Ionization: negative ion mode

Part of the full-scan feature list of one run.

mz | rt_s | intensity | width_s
668.533 | 940 | 2.4e1 | 7
714.162 | 940 | 1.9e1 | 6
306.754 | 940 | 1.7e1 | 4
927.699 | 940 | 1.6e1 | 3
473.323 | 940 | 1.4e1 | 4
1013.557 | 941 | 3.9e1 | 14
925.219 | 941 | 2.1e1 | 5
656.489 | 941 | 2.0e1 | 5
221.838 | 941 | 1.8e1 | 4
199.848 | 941 | 5.3e1 | 5
872.656 | 941 | 2.5e1 | 4
921.636 | 941 | 2.3e1 | 4
930.698 | 942 | 4.2e1 | 6
919.688 | 942 | 3.8e1 | 11
1030.534 | 942 | 1.8e1 | 14
693.527 | 942 | 1.8e1 | 4
917.677 | 942 | 5.8e1 | 7
437.346 | 942 | 4.1e1 | 5
905.682 | 942 | 2.6e1 | 7
234.819 | 942 | 2.1e1 | 13
1003.588 | 943 | 1.4e1 | 4
1028.558 | 943 | 5.4e1 | 9
573.426 | 943 | 4.0e1 | 4
977.578 | 943 | 3.5e1 | 6
976.566 | 943 | 3.1e1 | 5
101.930 | 944 | 3.5e1 | 14
941.591 | 944 | 2.4e1 | 4
208.825 | 944 | 1.9e1 | 4
697.497 | 944 | 5.9e1 | 12
485.279 | 944 | 4.9e1 | 5
144.922 | 944 | 3.2e1 | 3
667.505 | 944 | 2.5e1 | 3
1017.584 | 944 | 1.7e1 | 7
490.103 | 944 | 1.1e1 | 4
467.321 | 945 | 5.3e1 | 6
481.334 | 945 | 5.0e1 | 16
199.850 | 945 | 4.9e1 | 3
913.647 | 945 | 2.8e1 | 5
1002.591 | 945 | 1.3e1 | 4
945.652 | 945 | 2.8e1 | 10
113.925 | 945 | 2.7e1 | 5
1059.525 | 945 | 2.5e1 | 4
924.637 | 945 | 2.1e1 | 3
195.812 | 946 | 6.4e1 | 16
993.590 | 946 | 2.6e1 | 3
511.321 | 946 | 1.4e1 | 4
900.650 | 946 | 3.3e1 | 5
466.339 | 946 | 2.4e1 | 4
932.684 | 946 | 2.1e1 | 4
201.849 | 946 | 2.1e1 | 4
871.649 | 947 | 4.6e1 | 12
293.178 | 947 | 4.2e1 | 3
1040.539 | 947 | 2.0e1 | 7
241.797 | 947 | 1.9e1 | 6
200.857 | 947 | 5.5e1 | 22
978.572 | 947 | 3.4e1 | 6
667.516 | 947 | 2.7e1 | 10
216.855 | 947 | 1.8e1 | 3
627.440 | 948 | 6.1e1 | 10
1042.564 | 948 | 2.4e1 | 4
321.220 | 948 | 2.1e1 | 5
208.825 | 948 | 1.8e1 | 5
930.689 | 948 | 3.6e1 | 6
168.836 | 948 | 3.3e1 | 8
356.170 | 948 | 1.8e1 | 4
765.601 | 948 | 1.7e1 | 3
977.575 | 949 | 4.3e1 | 5
670.515 | 949 | 3.5e1 | 5
174.826 | 949 | 2.2e1 | 6
998.570 | 949 | 1.5e1 | 4
496.100 | 949 | 5.6e1 | 8
199.851 | 949 | 4.8e1 | 14
493.103 | 949 | 4.7e1 | 6
931.691 | 949 | 4.6e1 | 6
170.835 | 949 | 4.6e1 | 14
702.513 | 949 | 2.9e1 | 3
153.870 | 949 | 2.9e1 | 13
686.483 | 949 | 2.8e1 | 5
808.398 | 949 | 2.5e1 | 5
936.612 | 949 | 1.9e1 | 7
355.155 | 950 | 4.4e1 | 7
905.696 | 950 | 3.7e1 | 6
164.839 | 950 | 3.4e1 | 9
221.841 | 950 | 3.1e1 | 10
918.693 | 950 | 3.1e1 | 5
793.610 | 950 | 2.8e1 | 6
234.822 | 950 | 2.6e1 | 6
875.694 | 950 | 2.5e1 | 5
114.935 | 950 | 2.5e1 | 19
1043.563 | 950 | 2.4e1 | 7
1064.524 | 950 | 2.3e1 | 5
825.624 | 950 | 1.0e1 | 5
495.111 | 950 | 4.7e1 | 15
993.591 | 950 | 3.8e1 | 3
805.608 | 950 | 2.4e1 | 11
920.682 | 950 | 2.3e1 | 6
959.626 | 950 | 2.2e1 | 3
999.568 | 950 | 1.7e1 | 5
796.385 | 950 | 1.4e1 | 4
885.669 | 951 | 4.8e1 | 9
699.500 | 951 | 4.0e1 | 6
943.643 | 951 | 3.3e1 | 6
914.645 | 951 | 2.5e1 | 7
700.513 | 951 | 2.4e1 | 7
910.678 | 951 | 2.1e1 | 6
135.894 | 951 | 1.7e1 | 4
127.871 | 951 | 1.6e1 | 17
608.193 | 951 | 1.6e1 | 5
529.437 | 951 | 1.5e1 | 6
668.496 | 951 | 1.3e1 | 5
924.663 | 951 | 2.7e1 | 9
933.657 | 951 | 2.7e1 | 5
701.515 | 952 | 5.2e1 | 5
671.506 | 952 | 2.4e1 | 7
134.864 | 952 | 2.3e1 | 4
712.532 | 952 | 2.1e1 | 3
155.866 | 952 | 1.7e1 | 5
136.892 | 952 | 5.6e1 | 18
874.681 | 952 | 5.0e1 | 5
919.678 | 952 | 3.5e1 | 15
101.933 | 953 | 3.4e1 | 9
132.869 | 953 | 2.9e1 | 13
569.395 | 953 | 2.8e1 | 4
795.618 | 953 | 2.0e1 | 6
1011.597 | 953 | 1.9e1 | 3
844.345 | 953 | 1.0e1 | 5
479.356 | 953 | 4.5e1 | 11
495.337 | 953 | 3.8e1 | 9
125.929 | 953 | 2.5e1 | 11
641.438 | 953 | 2.3e1 | 3
957.601 | 954 | 3.2e1 | 6
325.190 | 954 | 3.0e1 | 6
1016.563 | 954 | 2.8e1 | 9
909.680 | 954 | 2.7e1 | 5
1062.519 | 954 | 2.3e1 | 5
349.244 | 954 | 1.4e1 | 3
1029.539 | 954 | 4.8e1 | 4
144.924 | 954 | 2.7e1 | 9
917.682 | 955 | 5.2e1 | 8
407.262 | 955 | 2.8e1 | 8
299.261 | 955 | 1.9e1 | 6
606.189 | 955 | 1.3e1 | 5
900.662 | 955 | 4.7e1 | 5
923.648 | 955 | 4.1e1 | 5
555.421 | 955 | 3.7e1 | 5
482.330 | 955 | 3.0e1 | 6
872.646 | 955 | 2.8e1 | 4
933.678 | 955 | 2.8e1 | 6
885.680 | 956 | 5.1e1 | 3
779.631 | 956 | 4.4e1 | 8
831.633 | 956 | 3.5e1 | 8
782.399 | 956 | 2.6e1 | 4
937.628 | 956 | 2.4e1 | 4
932.692 | 956 | 1.9e1 | 5
113.929 | 956 | 2.4e1 | 8
712.533 | 956 | 2.2e1 | 3
457.315 | 956 | 2.2e1 | 6
667.485 | 956 | 1.8e1 | 5
1051.553 | 956 | 1.8e1 | 4
241.791 | 956 | 1.5e1 | 4
1063.520 | 957 | 1.9e1 | 4
125.873 | 957 | 1.5e1 | 4
223.839 | 957 | 1.1e1 | 4
485.293 | 958 | 6.5e1 | 3
991.583 | 958 | 4.9e1 | 4
955.603 | 958 | 3.0e1 | 8
809.383 | 958 | 2.9e1 | 5
725.536 | 958 | 2.6e1 | 5
961.614 | 958 | 2.0e1 | 4
942.610 | 958 | 1.6e1 | 6
325.182 | 958 | 2.3e1 | 3
123.905 | 958 | 2.2e1 | 15
702.534 | 958 | 2.1e1 | 6
199.804 | 959 | 6.4e1 | 12
1029.542 | 959 | 6.1e1 | 3
699.512 | 959 | 5.2e1 | 7
909.665 | 959 | 2.6e1 | 4
1064.515 | 959 | 2.3e1 | 4
994.747 | 959 | 1.7e1 | 9
141.871 | 959 | 1.3e1 | 5
155.866 | 959 | 1.3e1 | 4
555.419 | 959 | 3.9e1 | 3
641.437 | 959 | 2.6e1 | 6
767.606 | 959 | 1.6e1 | 4
657.507 | 960 | 5.2e1 | 10
946.660 | 960 | 2.2e1 | 6
395.286 | 960 | 6.1e1 | 4
406.269 | 960 | 5.6e1 | 13
1002.554 | 960 | 1.6e1 | 5
585.393 | 960 | 1.4e1 | 6
779.621 | 961 | 4.2e1 | 5
670.505 | 961 | 3.5e1 | 3
1006.719 | 961 | 2.4e1 | 4
628.449 | 961 | 2.3e1 | 7
951.677 | 961 | 1.7e1 | 4
225.800 | 961 | 1.6e1 | 4
794.595 | 961 | 1.3e1 | 6
669.516 | 961 | 6.2e1 | 6
219.848 | 961 | 6.1e1 | 4
886.678 | 961 | 5.2e1 | 9
492.110 | 961 | 4.2e1 | 18
1021.736 | 961 | 2.9e1 | 7
168.837 | 961 | 1.8e1 | 7
118.902 | 961 | 1.6e1 | 4
1015.563 | 962 | 4.9e1 | 10
433.326 | 962 | 1.4e1 | 4
164.837 | 962 | 5.3e1 | 15
112.983 | 962 | 5.1e1 | 4
485.284 | 962 | 5.0e1 | 5
781.645 | 962 | 3.5e1 | 7
918.676 | 962 | 3.4e1 | 6
978.580 | 962 | 3.1e1 | 7
954.597 | 962 | 3.0e1 | 4
321.218 | 962 | 3.0e1 | 5
780.366 | 962 | 2.9e1 | 6
144.921 | 962 | 2.4e1 | 4
993.740 | 962 | 2.0e1 | 11
496.098 | 962 | 1.7e1 | 5
1071.594 | 962 | 1.6e1 | 3
1044.555 | 962 | 1.6e1 | 4
965.639 | 962 | 1.3e1 | 6
871.658 | 963 | 5.0e1 | 12
698.517 | 963 | 4.3e1 | 3
831.606 | 963 | 4.3e1 | 10
234.817 | 963 | 2.7e1 | 8
482.345 | 963 | 2.6e1 | 3
900.675 | 963 | 5.3e1 | 6
780.384 | 963 | 3.5e1 | 8
909.666 | 963 | 2.6e1 | 8
1030.540 | 963 | 2.6e1 | 7
125.927 | 963 | 2.5e1 | 8
900.697 | 964 | 4.5e1 | 5
521.332 | 964 | 2.8e1 | 6
424.376 | 965 | 5.9e1 | 4
1064.523 | 965 | 3.6e1 | 5
125.876 | 965 | 2.7e1 | 6
793.618 | 965 | 2.6e1 | 17
713.487 | 965 | 4.1e1 | 7
936.672 | 965 | 2.6e1 | 4
125.901 | 965 | 2.2e1 | 9
199.853 | 966 | 3.4e1 | 4
543.432 | 966 | 2.5e1 | 4
682.512 | 966 | 1.5e1 | 5
485.276 | 966 | 4.5e1 | 3
575.433 | 966 | 3.0e1 | 3
996.567 | 966 | 2.4e1 | 4
482.330 | 966 | 2.4e1 | 4
1007.721 | 966 | 2.3e1 | 7
339.198 | 966 | 1.8e1 | 6
1000.566 | 966 | 1.6e1 | 4
471.332 | 966 | 1.5e1 | 3
779.638 | 967 | 5.0e1 | 7
1015.576 | 967 | 4.7e1 | 9
872.656 | 967 | 3.2e1 | 8
592.198 | 967 | 1.2e1 | 5
479.339 | 967 | 4.7e1 | 7
494.104 | 967 | 3.4e1 | 6
1030.564 | 967 | 3.4e1 | 6
1040.534 | 967 | 3.1e1 | 3
349.238 | 967 | 2.6e1 | 6
988.603 | 967 | 2.3e1 | 7
698.502 | 968 | 3.1e1 | 6
423.248 | 968 | 2.8e1 | 4
1062.521 | 968 | 2.7e1 | 5
833.647 | 968 | 2.0e1 | 4
993.766 | 968 | 1.5e1 | 4
886.661 | 968 | 5.6e1 | 4
923.662 | 968 | 4.8e1 | 10
575.444 | 968 | 4.4e1 | 3
772.392 | 968 | 3.2e1 | 5
934.670 | 968 | 2.3e1 | 9
920.685 | 968 | 2.2e1 | 7
153.869 | 969 | 3.2e1 | 10
170.835 | 969 | 2.4e1 | 5
926.662 | 969 | 2.4e1 | 3
795.603 | 969 | 2.0e1 | 8
811.367 | 969 | 6.0e1 | 9
1029.545 | 969 | 5.6e1 | 4
918.688 | 969 | 4.5e1 | 8
831.621 | 969 | 4.2e1 | 12
993.598 | 969 | 3.6e1 | 10
641.443 | 969 | 2.8e1 | 6
876.681 | 969 | 2.2e1 | 6
1051.532 | 969 | 2.2e1 | 5
932.684 | 969 | 2.1e1 | 3
437.342 | 970 | 4.1e1 | 2
772.407 | 970 | 3.8e1 | 5
1008.744 | 970 | 2.0e1 | 5
913.661 | 970 | 4.5e1 | 5
466.342 | 970 | 3.5e1 | 7
1040.556 | 970 | 3.1e1 | 4
715.480 | 970 | 3.0e1 | 4
924.636 | 970 | 2.7e1 | 4
349.241 | 970 | 2.6e1 | 6
143.862 | 970 | 1.4e1 | 5
905.693 | 971 | 3.3e1 | 7
803.568 | 971 | 1.8e1 | 5
125.874 | 971 | 1.8e1 | 9
141.870 | 971 | 1.6e1 | 6
711.522 | 971 | 2.9e1 | 4
1013.572 | 972 | 5.4e1 | 6
200.855 | 972 | 5.2e1 | 3
955.622 | 972 | 3.8e1 | 5
847.628 | 972 | 3.8e1 | 7
606.201 | 972 | 1.9e1 | 8
729.523 | 972 | 1.7e1 | 8
127.870 | 972 | 1.4e1 | 9
844.342 | 972 | 4.3e1 | 7
977.587 | 972 | 3.0e1 | 3
395.261 | 972 | 1.9e1 | 3
849.341 | 972 | 1.7e1 | 3
779.625 | 973 | 5.0e1 | 8
164.834 | 973 | 4.7e1 | 4
919.671 | 973 | 4.1e1 | 3
1003.573 | 973 | 1.7e1 | 6
818.603 | 973 | 1.6e1 | 4
339.204 | 973 | 1.6e1 | 3
697.497 | 973 | 5.9e1 | 17
698.490 | 973 | 3.6e1 | 5
993.570 | 973 | 2.4e1 | 5
667.493 | 973 | 2.3e1 | 4
1063.510 | 973 | 2.2e1 | 3
805.600 | 973 | 1.8e1 | 6
172.835 | 973 | 1.7e1 | 10
454.338 | 973 | 1.6e1 | 5
806.359 | 973 | 1.6e1 | 7
686.506 | 974 | 5.1e1 | 5
406.276 | 974 | 5.1e1 | 8
772.393 | 974 | 3.5e1 | 9
935.664 | 974 | 3.1e1 | 6
985.562 | 974 | 1.4e1 | 3
811.377 | 974 | 5.0e1 | 5
831.602 | 974 | 3.8e1 | 4
507.346 | 974 | 2.7e1 | 3
848.350 | 974 | 2.4e1 | 3
990.578 | 975 | 6.2e1 | 5
925.664 | 975 | 3.3e1 | 12
793.599 | 975 | 1.9e1 | 8
890.708 | 975 | 5.4e1 | 5
628.455 | 975 | 5.1e1 | 4
1036.764 | 975 | 1.9e1 | 4
1004.581 | 975 | 1.9e1 | 4
912.664 | 975 | 1.7e1 | 7
953.673 | 975 | 1.6e1 | 5
178.838 | 975 | 1.3e1 | 3
1015.568 | 976 | 4.4e1 | 6
932.680 | 976 | 2.5e1 | 3
1013.552 | 976 | 5.4e1 | 3
494.100 | 976 | 4.9e1 | 11
909.654 | 976 | 2.7e1 | 6
1055.551 | 976 | 2.0e1 | 6
136.860 | 976 | 2.0e1 | 4
857.654 | 976 | 1.4e1 | 5
875.674 | 977 | 6.0e1 | 18
991.594 | 977 | 5.9e1 | 6
959.690 | 977 | 2.6e1 | 7
438.335 | 977 | 1.4e1 | 5
164.837 | 977 | 6.5e1 | 16
543.438 | 977 | 2.7e1 | 5
199.855 | 977 | 2.3e1 | 6
994.721 | 977 | 2.2e1 | 4
766.413 | 977 | 2.0e1 | 6
510.343 | 977 | 1.8e1 | 3
170.835 | 977 | 1.7e1 | 3
1060.561 | 977 | 1.6e1 | 4
132.867 | 978 | 5.4e1 | 12
1022.718 | 978 | 2.7e1 | 3
200.858 | 978 | 5.3e1 | 13
933.688 | 978 | 3.8e1 | 5
155.864 | 978 | 2.2e1 | 6
845.377 | 978 | 2.1e1 | 5
699.499 | 979 | 4.8e1 | 5
914.680 | 979 | 3.1e1 | 8
955.594 | 979 | 2.4e1 | 6
1025.600 | 979 | 1.9e1 | 5
1064.545 | 979 | 3.5e1 | 6
144.921 | 979 | 3.5e1 | 16
924.671 | 979 | 3.3e1 | 11
125.922 | 979 | 1.6e1 | 3
637.522 | 979 | 1.3e1 | 6
809.364 | 980 | 5.2e1 | 4
406.274 | 980 | 5.0e1 | 9
1021.716 | 980 | 4.8e1 | 10
811.364 | 980 | 3.9e1 | 4
727.509 | 980 | 3.9e1 | 7
918.672 | 980 | 3.8e1 | 3
954.615 | 980 | 3.5e1 | 9
101.931 | 980 | 3.2e1 | 21
223.802 | 980 | 2.3e1 | 4
783.439 | 980 | 1.7e1 | 3
1013.567 | 980 | 4.9e1 | 6
919.682 | 980 | 4.5e1 | 8
479.332 | 980 | 4.0e1 | 5
932.697 | 980 | 3.5e1 | 6
113.926 | 980 | 3.5e1 | 30
977.594 | 980 | 3.3e1 | 4
178.842 | 980 | 1.6e1 | 9
780.637 | 981 | 3.7e1 | 7
847.615 | 981 | 3.0e1 | 4
934.694 | 981 | 3.0e1 | 5
